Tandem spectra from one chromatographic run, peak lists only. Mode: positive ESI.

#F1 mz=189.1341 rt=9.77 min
mass	rel. int.
91.9600	0.91
106.9035	0.66
108.9068	0.45
140.9211	0.80
148.9349	0.92
149.9297	0.69
151.1265	0.62
165.9323	0.67
174.1168	1.00
175.1162	0.81

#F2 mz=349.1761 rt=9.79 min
mass	rel. int.
114.0886	0.69
115.1561	0.49
121.1022	0.97
123.1145	0.57
136.1096	0.44
141.1310	0.74
142.9527	0.65
153.1611	0.65
165.1226	0.44
177.0541	1.00
212.1971	0.83
216.0413	0.65
232.0571	0.43
292.1365	0.76
295.7911	0.44
307.2609	0.74
319.3328	0.29
321.3167	0.60
327.1187	0.53
333.1977	0.31
333.3030	0.50
333.3357	0.46
347.1642	0.72
347.2421	0.64

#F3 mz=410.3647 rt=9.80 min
mass	rel. int.
111.1150	0.21
121.0978	0.23
128.1063	0.22
142.1638	0.19
150.1294	0.21
182.1618	0.19
201.2047	0.19
204.1892	0.19
205.0738	0.21
205.1906	0.22
209.2013	0.19
210.1754	0.20
218.9117	0.19
219.2240	0.25
226.2096	0.20
230.9306	0.20
236.2048	0.21
245.2271	0.21
248.9374	0.22
253.2358	0.20
254.2471	0.20
261.2574	0.22
264.2383	0.21
321.3163	0.30
333.3095	0.25
338.3471	0.23
346.2711	0.26
350.3271	0.20
365.4089	0.21
372.3505	0.22
376.2345	0.25
376.3156	1.00
378.3424	0.21
393.3558	0.28
408.2632	0.23
408.3581	0.24

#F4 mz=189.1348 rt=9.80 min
mass	rel. int.
108.9023	0.13
147.9233	0.15
148.9369	0.09
149.1168	0.19
149.9305	0.15
159.1120	0.18
174.1084	0.19
175.1183	0.19
189.1373	1.00

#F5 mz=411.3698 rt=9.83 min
mass	rel. int.
97.0967	0.47
137.1359	0.45
150.1218	0.39
153.1609	0.35
161.1315	0.43
163.1539	0.53
165.1581	0.35
183.1191	0.52
184.1668	0.38
196.1660	0.44
206.8958	0.48
216.9274	0.73
222.9256	0.51
265.2482	0.41
266.2409	0.36
267.2486	0.35
279.2029	0.36
296.3146	0.40
301.1372	0.39
321.3056	0.40
331.2889	0.39
333.3091	0.44
338.3416	0.46
348.3279	1.00
351.3570	0.45
358.3078	0.42
367.3624	0.38
371.1603	0.61
371.2485	0.39
375.3360	0.39
376.3122	0.71
377.3155	0.39
381.9195	0.39
393.3472	0.40
394.3589	0.53
411.3759	0.93

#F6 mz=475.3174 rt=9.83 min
mass	rel. int.
200.9616	0.07
201.9701	0.07
207.1020	0.08
222.9583	0.09
249.1568	0.09
270.9869	0.08
336.9385	0.07
342.8754	0.08
349.1765	0.05
352.8867	0.07
360.3206	0.02
365.1116	0.07
388.8427	0.05
405.2561	0.05
406.3048	0.08
406.3359	0.07
406.3706	0.07
407.3542	0.08
433.3264	0.08
436.3525	0.07
472.5313	0.03
472.7477	0.08
473.3271	0.08
473.4489	0.08
475.3242	1.00

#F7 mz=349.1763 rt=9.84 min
mass	rel. int.
123.0929	0.71
124.1196	0.92
142.9461	0.40
210.1820	0.19
220.2161	0.76
230.0643	1.00
236.1476	0.22
239.2405	0.48
240.0447	0.41
240.2328	0.60
242.9303	0.68
279.1612	0.73
286.9461	0.62
291.0977	0.65
292.1207	0.76
304.2616	0.84
309.1909	0.10
321.3288	0.91
347.3548	0.22

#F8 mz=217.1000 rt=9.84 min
mass	rel. int.
80.9465	1.00
90.9759	0.50
175.9786	0.40

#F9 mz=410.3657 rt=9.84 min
mass	rel. int.
90.9760	0.25
97.0633	0.27
105.0759	0.31
113.0942	0.25
114.0933	0.24
125.1283	0.24
139.1090	0.18
150.1274	0.22
161.1355	0.23
189.1643	0.20
190.1236	0.18
206.1962	0.27
208.1729	0.17
210.2138	0.19
210.2340	0.19
237.2346	0.19
274.8914	0.22
276.9278	0.19
280.2263	0.21
296.3231	0.20
321.3217	0.27
324.0997	0.24
334.3261	0.19
338.3404	0.29
339.3516	0.23
349.3235	0.19
350.3407	0.26
358.3109	0.18
359.3146	0.19
367.3664	0.19
376.3223	1.00
377.3497	0.18
393.3455	0.30
394.3419	0.21
408.3380	0.19
408.4619	0.33

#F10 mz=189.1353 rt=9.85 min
mass	rel. int.
89.2924	0.11
149.1195	0.17
170.7274	0.10
175.1163	0.13
189.1370	1.00

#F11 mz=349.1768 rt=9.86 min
mass	rel. int.
90.9782	0.67
125.1242	0.53
135.1255	0.97
137.1271	0.80
163.9111	0.42
239.2535	0.22
267.1630	0.80
275.7540	0.28
282.2832	0.75
284.0213	0.82
289.1628	0.68
303.2051	0.23
321.3155	1.00
347.1443	0.92
347.1814	0.58
347.2969	0.70

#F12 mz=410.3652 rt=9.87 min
mass	rel. int.
90.9741	0.32
100.1113	0.24
109.1046	0.28
123.1164	0.31
126.0856	0.34
142.1196	0.25
156.1421	0.32
170.1615	0.41
189.1594	0.39
194.1852	0.26
198.1826	0.35
208.1706	0.30
211.1995	0.26
216.9300	0.52
218.9338	0.29
235.2041	0.26
240.2211	0.30
252.2361	0.39
264.2271	0.24
266.2854	0.24
295.2833	0.26
315.3183	0.31
319.2923	0.27
333.3224	0.27
338.3426	0.32
339.3458	0.25
342.8635	0.29
348.3268	0.62
350.3468	0.42
358.2967	0.28
362.3287	0.25
367.3612	0.31
376.3242	1.00
377.3221	0.43
393.3481	0.32
408.3272	0.36

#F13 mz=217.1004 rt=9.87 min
mass	rel. int.
80.9483	0.12
82.9420	0.09
90.9776	0.07
132.9824	0.04
148.9354	0.04
158.9699	0.06
161.1329	0.03
217.1044	1.00

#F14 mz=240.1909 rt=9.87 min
mass	rel. int.
95.0822	0.37
125.0930	0.50
128.1072	0.41
158.9638	0.43
166.1175	0.63
181.1625	1.00
199.1251	0.60
227.2540	0.43

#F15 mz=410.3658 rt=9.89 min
mass	rel. int.
114.0871	0.15
135.1160	0.17
137.1281	0.14
138.1403	0.19
150.1302	0.32
156.1394	0.17
165.1644	0.17
167.1398	0.15
167.1758	0.16
179.1800	0.19
182.1548	0.31
216.9298	0.20
224.1918	0.14
229.1689	0.17
239.1824	0.21
243.9460	0.18
263.2442	0.16
264.2300	0.30
277.2529	0.16
278.2579	0.16
321.3100	0.23
331.2949	0.16
338.3402	0.54
340.3580	0.17
348.3274	0.19
348.3549	0.15
350.3394	0.45
363.1356	0.17
366.3284	0.15
367.3740	0.18
368.3692	0.16
376.3219	1.00
377.3223	0.18
393.3604	0.19
395.3678	0.17
408.3619	0.16

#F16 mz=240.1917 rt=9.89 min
mass	rel. int.
95.0859	0.23
98.0686	0.23
115.0884	0.15
125.0973	0.08
158.9623	0.28
167.0523	0.14
180.1751	0.14
183.1796	0.19
240.1954	1.00

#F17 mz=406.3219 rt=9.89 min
mass	rel. int.
158.9698	0.24
248.9105	0.18
252.8889	0.24
268.9516	0.37
286.2727	0.26
336.9300	0.35
360.3221	1.00
361.3212	0.10
362.3509	0.24
365.3272	0.25
368.3997	0.11
403.8578	0.10

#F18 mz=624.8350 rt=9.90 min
mass	rel. int.
83.8835	0.14
148.9353	0.14
158.9616	0.11
216.9199	0.30
218.0774	0.16
226.9497	1.00
230.9258	0.15
238.2538	0.14
260.2432	0.15
276.9249	0.16
298.9158	0.26
304.2557	0.12
306.2761	0.14
311.2982	0.15
340.3617	0.12
352.8960	0.26
362.9194	0.22
384.2438	0.11
406.9073	0.13
420.8841	0.39
420.9304	0.11
421.8972	0.16
434.8961	0.13
488.8664	0.19
488.9373	0.16
556.8642	0.17
578.3699	0.15
579.2988	0.15
580.3771	0.14
590.3978	0.13
599.7192	0.17
603.7294	0.17
621.4405	0.17
621.9318	0.13
622.5275	0.11
622.9348	0.17

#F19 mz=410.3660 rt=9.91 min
mass	rel. int.
97.1034	0.14
123.1131	0.14
133.1041	0.19
133.9182	0.15
135.1127	0.12
147.1180	0.18
175.1443	0.13
182.1991	0.18
189.1675	0.16
196.1007	0.20
206.8975	0.18
207.2125	0.12
211.2052	0.15
217.1909	0.12
235.2062	0.14
236.1991	0.13
268.2647	0.15
276.9318	0.13
278.2518	0.15
280.2670	0.16
294.2581	0.12
326.6818	0.12
331.3170	0.17
332.2922	0.13
333.3078	0.34
333.3597	0.17
338.3436	0.28
339.3415	0.21
348.3268	0.28
358.3192	0.26
367.3755	0.23
376.1878	0.20
376.3206	1.00
377.3149	0.16
377.6677	0.15
378.3260	0.14

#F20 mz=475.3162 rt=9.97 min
mass	rel. int.
90.9702	0.45
158.9644	0.45
204.9604	0.40
215.0543	0.24
216.9087	0.37
220.9313	0.62
226.9579	0.50
238.9633	0.21
249.1580	0.62
260.8883	0.40
271.1258	0.51
276.1365	0.36
279.9130	0.35
288.9147	0.35
300.9107	0.41
340.9306	0.58
345.8242	0.47
356.1072	0.38
390.8132	0.48
397.8599	0.44
406.3123	0.21
407.3400	0.40
408.8638	1.00
408.9182	0.57
412.8697	0.56
428.8208	0.43
428.8744	0.47
449.8464	0.42
457.0062	0.79
457.3168	0.42
473.2952	0.43

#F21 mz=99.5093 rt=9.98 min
mass	rel. int.
74.9323	0.26
76.9337	0.59
79.0171	1.00
80.9368	0.13
85.9320	0.17
87.0035	0.19
88.0045	0.91
88.0219	0.96
89.0023	0.96
89.0238	0.33
92.0041	0.46
92.0767	0.10
94.0022	0.51
94.8919	0.55
97.0083	0.69
97.0308	0.54

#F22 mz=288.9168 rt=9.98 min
mass	rel. int.
80.9475	0.18
90.9771	0.32
91.0711	0.04
137.9672	0.09
202.9031	0.12
214.9147	0.10
220.9351	1.00
222.8954	0.12
224.8956	0.09
228.2088	0.11
230.8864	0.20
230.9288	0.18
233.9357	0.19
247.0050	0.14
247.8847	0.15
250.9367	0.12
265.0296	0.10
265.8727	0.15
267.9048	0.03
272.1269	0.12
273.9389	0.23
283.9069	0.11
285.9124	0.14
288.9204	0.28

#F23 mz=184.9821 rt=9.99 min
mass	rel. int.
84.9422	0.13
84.9583	0.23
99.9696	0.25
101.9476	0.13
101.9637	0.15
117.9775	0.27
118.9826	0.12
120.9736	0.12
125.9863	0.64
126.9729	0.15
127.9730	0.31
127.9899	0.18
128.9554	0.11
132.9639	0.11
137.9649	0.11
140.9982	0.28
141.9557	0.12
142.9582	0.12
143.9576	0.45
143.9980	0.38
144.9146	0.23
144.9627	0.15
145.9506	0.12
146.0348	0.14
151.9917	0.11
155.9703	0.11
158.9547	0.11
159.9625	0.16
161.9702	1.00
162.0065	0.15
162.9804	0.15
163.9666	0.13
167.0163	0.17
178.8977	0.14
179.9772	0.27
181.9748	0.13

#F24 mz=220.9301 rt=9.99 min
mass	rel. int.
90.9762	1.00
91.9793	0.19
125.9848	0.33
129.9881	0.34
136.0476	0.24
145.9651	0.12
160.9710	0.21
162.9364	0.18
163.1906	0.26
164.9445	0.30
165.9685	0.27
180.9721	0.25
197.9470	0.20
198.0338	0.11
198.9596	0.22
199.9401	0.36
206.9201	0.25
215.9342	0.23
216.9883	0.15
220.9334	0.64

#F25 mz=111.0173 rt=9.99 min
mass	rel. int.
77.9952	0.27
79.0039	0.26
79.0177	0.61
84.9918	0.17
87.0040	0.40
88.0040	0.42
88.0222	0.80
89.0013	0.34
90.0068	0.41
91.0046	0.19
91.0271	0.19
92.9515	0.16
96.0119	0.18
97.0082	0.49
97.0279	0.77
98.0053	0.35
99.0127	0.58
100.0119	1.00
100.0348	0.17
102.0099	0.16
106.0125	0.21
106.9634	0.17
109.0182	0.58

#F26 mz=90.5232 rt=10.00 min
mass	rel. int.
77.9967	0.04
79.0167	1.00
80.9920	0.05
83.9981	0.05
87.0023	0.05
87.9470	0.04
88.0044	0.22
88.0220	0.95
89.0047	0.05

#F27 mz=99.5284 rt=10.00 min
mass	rel. int.
74.9338	0.13
79.0158	0.90
82.0144	0.30
87.0052	0.40
88.0009	0.34
88.0207	1.00
89.0043	0.40
90.9506	0.50
96.0097	0.33
97.0077	0.62
97.0283	0.75

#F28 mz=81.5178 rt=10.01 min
mass	rel. int.
74.9803	0.03
79.0173	1.00
79.0614	0.11
79.1293	0.06
79.2125	0.03
79.7519	0.02

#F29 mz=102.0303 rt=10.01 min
mass	rel. int.
78.9948	0.02
79.0169	0.70
79.0390	0.03
80.0163	0.02
82.0215	0.03
84.9592	0.09
87.9993	0.02
88.0214	1.00
89.0220	0.02
91.0278	0.07
94.0405	0.02
95.0390	0.03
96.9872	0.02
97.0275	0.36
98.0308	0.03
100.0315	0.06
100.0491	0.02

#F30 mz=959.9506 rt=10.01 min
mass	rel. int.
216.9319	0.09
223.9974	0.06
226.9559	0.35
286.8781	0.06
288.9246	0.18
347.8587	0.21
398.8366	0.17
416.8378	0.19
522.7578	0.18
547.3022	0.27
549.7821	0.16
566.9091	0.19
570.8016	0.13
608.7823	0.14
675.7209	0.12
678.6989	0.18
682.7128	0.12
748.6856	0.15
778.6755	0.17
781.5995	0.14
825.7164	0.28
826.7289	0.15
828.6643	0.26
846.5952	0.12
873.5779	0.12
874.6489	0.17
899.4791	0.18
900.4822	0.21
914.6320	0.14
921.6032	0.21
939.5985	0.08
953.7192	0.11
957.5707	0.12
957.7123	0.03
959.9602	1.00

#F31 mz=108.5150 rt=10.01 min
mass	rel. int.
78.0032	1.00
87.0058	0.74
90.9482	0.76
92.9512	0.53
98.0131	0.72
98.9473	0.86
98.9671	0.31
100.0790	0.31
104.0317	0.82
104.0946	0.19

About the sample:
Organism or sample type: Homo sapiens
Instrument: maXis
Study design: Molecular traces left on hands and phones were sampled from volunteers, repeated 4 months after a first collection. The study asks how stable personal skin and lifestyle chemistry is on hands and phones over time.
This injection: method: maXis Impact, ESI positive; material: hand skin swab; time: 4 months after first collection (Time2); extract: ethanol-water (1:1)
Project: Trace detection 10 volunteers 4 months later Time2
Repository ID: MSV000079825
